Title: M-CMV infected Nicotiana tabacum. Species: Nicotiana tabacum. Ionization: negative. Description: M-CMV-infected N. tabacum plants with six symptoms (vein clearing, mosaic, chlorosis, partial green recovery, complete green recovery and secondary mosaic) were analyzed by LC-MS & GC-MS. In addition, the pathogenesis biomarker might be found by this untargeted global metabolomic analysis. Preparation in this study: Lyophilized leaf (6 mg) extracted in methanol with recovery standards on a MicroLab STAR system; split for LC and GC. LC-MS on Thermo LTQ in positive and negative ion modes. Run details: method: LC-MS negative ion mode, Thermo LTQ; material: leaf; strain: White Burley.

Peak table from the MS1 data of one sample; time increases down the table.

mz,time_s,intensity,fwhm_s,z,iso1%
723.7,316,1.9e3,5,-,-
518.7,316,1.7e3,4,-,-
653.3,316,1.5e3,8,-,-
809.6,316,1.5e3,4,-,-
756.7,316,1.4e3,4,-,-
398.5,316,7.5e3,4,-,-
412.4,316,4.4e3,3,-,-
228.4,316,3.7e3,4,-,-
676.3,316,3.5e3,4,-,-
428.3,316,2.3e3,4,-,-
897.4,316,2.2e3,4,-,-
160.3,316,2.1e3,6,-,-
304.4,316,1.3e3,7,-,-
589.4,316,1.1e3,4,-,-
318.7,317,5.8e3,11,-,-
359.3,317,4.5e3,7,-,-
391.3,317,3.4e3,7,-,-
463.4,317,3.3e3,4,-,-
477.5,317,2.1e3,11,-,-
420.5,317,1.9e3,4,-,-
696.5,317,1.3e3,3,-,-
781.6,317,5.0e3,2,-,-
254.6,317,3.7e3,6,-,-
660.6,317,2.1e3,5,-,-
497.4,317,2.0e3,5,-,-
175.1,317,2.0e3,10,-,-
661.9,317,1.7e3,3,-,-
640.9,317,1.6e3,3,-,-
853.4,317,1.5e3,2,-,-
390.5,318,5.8e3,3,-,-
287.4,318,5.4e3,2,-,-
592.5,318,4.0e3,5,-,-
619.4,318,2.9e3,2,-,-
651.5,318,2.8e3,4,-,-
726.6,318,2.7e3,4,-,-
509.3,318,2.2e3,9,-,-
493.5,318,1.9e3,9,-,-
729.4,318,1.8e3,3,-,-
233.3,318,8.9e3,2,-,-
358.4,318,4.1e3,7,-,-
655.4,318,3.6e3,2,-,-
767.4,318,3.1e3,2,-,-
384.5,318,2.8e3,6,-,-
519.4,318,2.6e3,6,-,-
799.6,318,1.6e3,3,-,-
711.6,318,9.9e3,1,1,36
900.1,318,8.7e3,2,-,-
106.3,318,8.1e3,4,-,-
903.0,318,7.8e3,2,-,-
396.6,318,7.6e3,3,-,-
339.2,318,7.3e3,3,-,-
887.4,318,6.7e3,4,-,-
610.6,318,6.1e3,2,1,56
364.7,318,5.9e3,5,-,-
349.3,318,5.1e3,3,-,-
710.6,318,4.5e3,3,-,-
613.6,318,4.1e3,2,-,-
797.5,318,3.9e3,4,-,-
394.6,318,3.9e3,2,-,-
596.0,318,3.8e3,2,-,-
566.6,318,3.3e3,5,-,-
586.6,318,2.8e3,3,-,-
362.5,318,2.5e3,9,-,-
587.5,318,2.4e3,7,-,-
306.5,318,1.8e3,7,-,-
761.0,318,1.7e3,5,-,-
450.9,318,1.4e3,2,-,-
873.3,319,9.0e3,6,-,-
383.2,319,8.6e3,4,-,-
225.2,319,7.9e3,2,-,-
398.7,319,6.5e3,1,-,-
697.7,319,5.7e3,4,-,-
354.4,319,4.7e3,3,-,-
352.3,319,4.4e3,4,-,-
629.0,319,3.8e3,3,-,-
731.8,319,3.6e3,2,1,47
370.5,319,3.2e3,8,-,-
348.5,319,3.2e3,3,-,-
727.6,319,2.6e3,4,-,-
841.7,319,2.2e3,3,-,-
977.7,319,1.5e3,4,-,-
499.5,319,9.5e3,2,-,-
237.3,319,3.9e3,6,-,-
439.4,319,3.6e3,5,-,-
489.0,319,3.1e3,3,-,-
757.6,319,2.9e3,3,-,-
471.4,319,2.7e3,5,-,-
275.1,320,1.0e4,2,-,-
849.5,320,9.8e3,2,1,59
393.3,320,9.6e3,3,-,-
913.3,320,9.4e3,3,1,75
397.5,320,8.3e3,3,-,-
487.4,320,7.1e3,2,-,-
413.4,320,6.8e3,2,-,-
534.6,320,6.7e3,3,-,-
673.4,320,6.5e3,2,-,-
506.5,320,6.4e3,2,-,-
775.4,320,6.1e3,2,-,-
95.0,320,5.5e3,69,-,-
340.3,320,5.0e3,6,-,-
